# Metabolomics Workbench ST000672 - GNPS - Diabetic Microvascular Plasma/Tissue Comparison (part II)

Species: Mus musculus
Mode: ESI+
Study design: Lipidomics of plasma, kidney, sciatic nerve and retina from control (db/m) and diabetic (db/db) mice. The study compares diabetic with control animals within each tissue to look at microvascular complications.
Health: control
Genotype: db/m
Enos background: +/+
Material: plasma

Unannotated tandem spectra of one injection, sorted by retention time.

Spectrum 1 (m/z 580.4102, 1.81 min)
522.357	999
184.073	144
580.409	122
504.346	66

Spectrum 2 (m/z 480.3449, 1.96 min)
480.346	999
281.051	241
223.064	164
207.033	127
463.132	87
297.082	86
355.071	80
371.105	76
339.291	61
462.293	35
184.071	35
267.008	34
445.123	33
266.994	32
149.044	27
240.097	24
104.109	22
125.001	17
462.310	15
265.027	14
181.027	13
341.017	13
88.116	13
191.002	13
429.086	13
166.062	9
86.100	9
281.084	8

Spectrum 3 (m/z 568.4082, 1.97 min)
510.357	999
568.409	133
184.074	126
492.346	75

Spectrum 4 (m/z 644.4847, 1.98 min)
584.287	999
459.286	974
584.266	415
461.336	249
532.328	223
533.329	201
585.328	175
133.085	156
532.347	156
89.061	151
548.288	136
608.318	131
445.203	122
608.301	107
492.273	97
221.135	86
627.387	73
265.167	71
177.120	64
177.126	64
453.295	62
104.105	59
415.244	59
397.260	58
627.283	36
548.311	34
532.366	33

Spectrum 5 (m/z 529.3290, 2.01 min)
529.329	999
492.347	190
104.109	110
433.272	67
327.294	63
445.203	48
445.189	42
433.213	35
162.944	34
492.269	34
499.790	34
490.788	34
493.346	28
489.213	28
527.645	23
499.809	19
492.291	19
492.319	15
184.073	15
446.204	14
163.014	14
357.188	13
316.948	12
86.100	12
240.103	11
124.998	10
181.027	9
500.304	8

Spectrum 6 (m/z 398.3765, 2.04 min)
381.338	999
363.326	500
353.326	187
345.317	109
336.295	82
151.146	57
109.104	44
163.150	40
123.119	35
357.204	34
221.189	33
137.133	33
88.113	31

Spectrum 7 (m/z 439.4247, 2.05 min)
439.427	999
88.114	537
376.320	231
352.323	95
250.177	84
319.203	76
59.064	45
379.201	40
267.285	39
335.185	35
221.179	34
422.360	32
421.285	32
240.154	17
251.183	16

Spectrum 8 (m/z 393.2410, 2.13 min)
393.241	999
376.260	300
311.175	295
310.174	99
352.201	87
150.026	42
149.021	41
309.163	30
329.178	29
319.198	28
151.029	25
333.089	24
333.144	22
351.203	21
302.190	18
256.013	18
253.981	17
297.919	15
321.907	15
292.201	14
333.231	13
312.983	13
375.250	13
281.158	12
272.945	12
337.202	12
306.199	11
248.110	10

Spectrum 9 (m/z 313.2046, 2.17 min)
295.196	999
149.024	215
91.056	187
313.208	102
205.089	61
59.062	38

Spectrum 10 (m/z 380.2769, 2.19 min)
380.281	999
222.148	429
193.145	342
250.178	292
221.174	250
238.143	181
378.266	162
266.174	129
279.219	115
178.119	98
334.263	95
81.020	82
164.106	71
94.029	68
363.319	67
136.075	56
195.126	48
192.133	48
150.089	41
220.172	38
334.275	36
248.167	32
123.067	30
206.154	28
220.128	25
334.286	25
297.160	24
102.130	23

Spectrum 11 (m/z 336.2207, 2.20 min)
295.195	999
336.225	105

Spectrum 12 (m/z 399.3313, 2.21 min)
279.217	999
299.167	364
339.277	218
199.071	186
382.345	180
339.236	157
59.061	93
381.321	83
280.228	82
298.191	68
151.142	65
277.192	63
357.228	62
381.302	58
364.329	56
341.153	49
338.964	48
235.154	40
382.364	39
321.224	35
297.207	34
279.247	33

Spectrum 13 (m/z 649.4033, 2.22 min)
649.403	999
319.195	188
393.231	58
589.398	34
647.317	29
295.195	15
588.393	13
337.207	12
589.377	11
588.413	6
393.145	6

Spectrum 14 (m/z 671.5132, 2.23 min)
551.437	999
295.195	781
611.470	258
355.217	69
543.350	33

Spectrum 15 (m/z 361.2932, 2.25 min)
361.294	999
301.211	192
240.985	26
287.261	22
301.042	22
164.083	18
344.158	13
163.070	12
301.263	8
301.242	7
260.099	7
163.081	6

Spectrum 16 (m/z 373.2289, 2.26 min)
338.276	999
264.241	950
356.285	668
246.231	555
295.199	352
263.239	174
356.301	152
263.253	93
245.231	93
122.108	91
81.072	86
179.181	85
176.157	79
284.268	77
133.102	73
356.124	69
105.075	65
271.945	60
162.159	52
356.245	52
355.263	51
124.117	51
189.165	50
172.991	48
166.169	47
163.144	47
245.224	43
137.142	43

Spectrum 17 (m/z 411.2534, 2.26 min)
310.171	999
351.190	220
411.259	139
295.190	84
308.164	61
59.061	51
226.081	42
351.210	39
151.144	34

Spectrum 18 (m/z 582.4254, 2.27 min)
524.371	999
184.074	215
582.424	131
506.360	50

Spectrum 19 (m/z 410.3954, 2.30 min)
59.063	999
282.167	200
393.327	171
350.199	101
88.113	97
392.362	83
100.115	79
375.312	78
392.309	71
327.223	65
375.293	58
240.101	56
88.121	54
309.189	53
132.134	51
350.065	45
150.029	44
333.283	44
323.221	43
393.297	36
163.103	31

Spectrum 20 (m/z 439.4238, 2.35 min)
321.210	999
439.428	297
88.113	220
379.261	108
422.354	92
239.149	78
381.229	66
379.244	60
403.361	54
379.295	53
282.163	48
59.064	47
379.194	39
379.217	37
100.115	36
422.268	33

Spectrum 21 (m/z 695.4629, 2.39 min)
554.335	999
695.463	563
554.837	304
580.542	102
605.184	101
104.107	94
562.312	87
546.352	78
203.005	63
262.079	44
661.235	44
635.202	41
635.330	35
554.877	31

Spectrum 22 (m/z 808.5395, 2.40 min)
546.353	999
547.356	446
808.539	282
487.281	260
488.282	102

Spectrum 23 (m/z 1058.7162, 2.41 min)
1058.719	999
1047.734	99
524.371	44
546.356	21
538.392	13
1048.732	12
1055.330	11
506.362	10
797.053	8
487.282	6
966.608	6
104.107	6
184.076	5
797.025	5

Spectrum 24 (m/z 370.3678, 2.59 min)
353.343	999
88.114	774
370.365	317
314.185	116
353.286	107
310.217	98
123.116	84
165.156	82
243.101	59
109.101	54
325.286	51
191.178	46
151.148	44
258.122	42
111.121	40
125.134	40
353.185	36
335.337	35
269.099	31

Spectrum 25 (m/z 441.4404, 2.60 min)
441.445	999
88.113	664
321.213	375
381.230	61
323.227	42
383.314	31
59.064	24
323.242	20

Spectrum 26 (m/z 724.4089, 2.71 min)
724.411	999
88.114	127
664.329	34
184.078	18
664.165	17
516.140	15
664.236	9

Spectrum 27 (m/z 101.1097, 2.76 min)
101.110	999
59.065	366
84.092	170
56.063	132
55.059	75

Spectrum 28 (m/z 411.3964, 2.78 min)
411.395	999
59.062	223
290.968	178
351.340	130
88.112	111
324.218	100
310.165	98
393.282	83
324.186	75
351.365	52
95.085	41
69.073	35
59.074	32
370.227	27
324.202	25
282.180	23
111.122	15

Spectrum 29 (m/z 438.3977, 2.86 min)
421.366	999
312.984	766
239.155	593
89.062	286
438.395	272
403.374	232
257.966	186
421.339	178
298.964	150
239.141	134
88.109	122
359.001	109
314.986	103
133.084	100
256.968	93
239.170	89

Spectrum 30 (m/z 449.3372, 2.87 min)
59.061	999
282.087	248
389.330	194
